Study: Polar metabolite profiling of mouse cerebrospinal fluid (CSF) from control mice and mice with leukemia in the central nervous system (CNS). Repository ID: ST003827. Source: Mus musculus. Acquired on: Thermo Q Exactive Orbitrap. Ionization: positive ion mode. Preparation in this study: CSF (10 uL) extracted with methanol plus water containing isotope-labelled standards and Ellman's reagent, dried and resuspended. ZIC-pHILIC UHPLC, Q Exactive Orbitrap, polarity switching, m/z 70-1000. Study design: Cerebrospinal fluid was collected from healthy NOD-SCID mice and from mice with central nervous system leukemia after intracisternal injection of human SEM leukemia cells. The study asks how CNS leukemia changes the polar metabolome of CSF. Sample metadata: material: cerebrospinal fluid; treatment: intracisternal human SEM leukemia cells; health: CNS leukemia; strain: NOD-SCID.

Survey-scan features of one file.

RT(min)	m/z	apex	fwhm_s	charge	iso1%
9.95	273.071	2.7e5	16	-	-
9.95	125.038	2.5e5	21	-	-
9.98	329.061	2.2e6	19	1	17
9.98	544.011	1.4e6	18	1	31
9.98	652.052	1.3e6	29	-	-
9.98	407.030	3.9e5	6	-	-
9.98	222.060	3.2e5	14	-	-
9.98	196.081	2.8e5	11	-	-
9.98	171.028	2.7e5	21	-	-
9.98	484.165	2.7e5	19	-	-
9.98	370.075	2.4e5	54	-	-
9.98	134.045	2.1e5	6	-	-
9.98	206.055	2.0e5	8	-	-
10.01	221.076	2.1e6	62	-	-
10.01	262.050	5.2e5	24	-	-
10.01	331.113	4.5e5	51	-	-
10.03	139.055	1.7e6	10	-	-
10.03	459.073	9.8e5	18	-	-
10.03	323.116	5.5e5	32	-	-
10.03	234.076	4.5e5	19	-	-
10.03	215.016	3.6e5	11	-	-
10.03	530.054	3.2e5	10	-	-
10.03	374.119	2.6e5	13	-	-
10.03	183.029	2.3e5	13	-	-
10.03	405.113	2.0e5	27	-	-
10.06	454.118	1.4e6	14	1	16
10.06	437.091	1.2e6	18	-	-
10.06	166.062	1.2e6	27	-	-
10.06	366.083	9.1e5	13	-	-
10.06	329.126	7.3e5	24	-	-
10.06	315.081	3.7e5	40	-	-
10.06	653.055	3.4e5	24	-	-
10.06	315.010	3.2e5	11	-	-
10.06	146.092	2.7e5	29	-	-
10.06	475.048	2.5e5	10	-	-
10.06	193.053	2.0e5	8	-	-
10.09	299.036	2.0e6	16	1	16
10.09	321.044	1.6e6	13	-	-
10.09	247.044	1.6e6	16	-	-
10.09	279.118	1.3e6	16	-	-
10.09	602.155	1.1e6	11	1	23
10.09	321.053	1.0e6	11	-	-
10.09	173.021	8.0e5	11	-	-
10.09	271.092	7.8e5	35	-	-
10.09	482.149	5.9e5	35	-	-
10.09	192.067	5.8e5	16	-	-
10.09	442.118	5.5e5	16	-	-
10.09	245.065	4.0e5	18	-	-
10.09	100.039	3.0e5	10	-	-
10.09	330.128	3.0e5	37	-	-
10.09	313.102	2.1e5	13	-	-
10.09	335.096	2.1e5	10	-	-
10.11	176.055	9.2e5	16	-	-
10.11	270.044	8.2e5	14	-	-
10.11	221.113	6.9e5	64	-	-
10.11	261.071	6.2e5	11	-	-
10.11	277.150	5.4e5	18	-	-
10.11	287.158	5.3e5	14	-	-
10.11	201.039	4.7e5	16	-	-
10.11	172.108	4.6e5	16	-	-
10.11	198.123	3.0e5	72	-	-
10.11	266.123	2.6e5	19	-	-
10.11	343.113	2.0e5	24	-	-
10.11	294.053	1.9e5	16	-	-
10.14	389.070	8.4e5	21	-	-
10.14	156.085	4.4e5	32	-	-
10.14	294.117	2.6e5	35	-	-
10.14	157.097	2.3e5	10	-	-
10.14	124.112	1.7e5	14	-	-
10.17	166.080	8.3e5	24	-	-
10.17	339.119	3.8e5	14	-	-
10.17	328.102	2.2e5	11	-	-
10.17	84.064	2.2e5	10	-	-
10.19	166.077	1.6e6	19	-	-
10.19	248.123	7.6e5	19	-	-
10.19	436.341	3.2e5	62	-	-
10.19	269.113	2.2e5	11	-	-
10.22	166.078	1.8e6	27	-	-
10.22	166.014	6.8e5	27	-	-
10.22	74.024	2.3e5	18	-	-
10.25	359.060	1.4e6	22	-	-
10.25	175.082	9.7e5	13	-	-
10.25	377.106	8.4e5	11	-	-
10.25	279.154	6.2e5	18	-	-
10.25	216.014	4.6e5	13	-	-
10.25	234.024	4.5e5	14	-	-
10.25	445.060	4.0e5	6	-	-
10.25	103.039	2.5e5	8	-	-
10.27	166.063	2.2e6	24	-	-
10.27	423.078	8.3e5	10	-	-
10.27	166.128	7.4e5	16	-	-
10.27	292.113	6.2e5	37	-	-
10.27	213.040	4.7e5	11	-	-
10.27	263.076	4.5e5	43	-	-
10.27	290.019	4.1e5	11	-	-
10.27	166.056	3.4e5	22	-	-
10.27	542.134	3.3e5	14	-	-
10.27	275.134	3.3e5	8	-	-
10.27	255.097	2.5e5	11	-	-
10.27	361.075	2.1e5	11	-	-
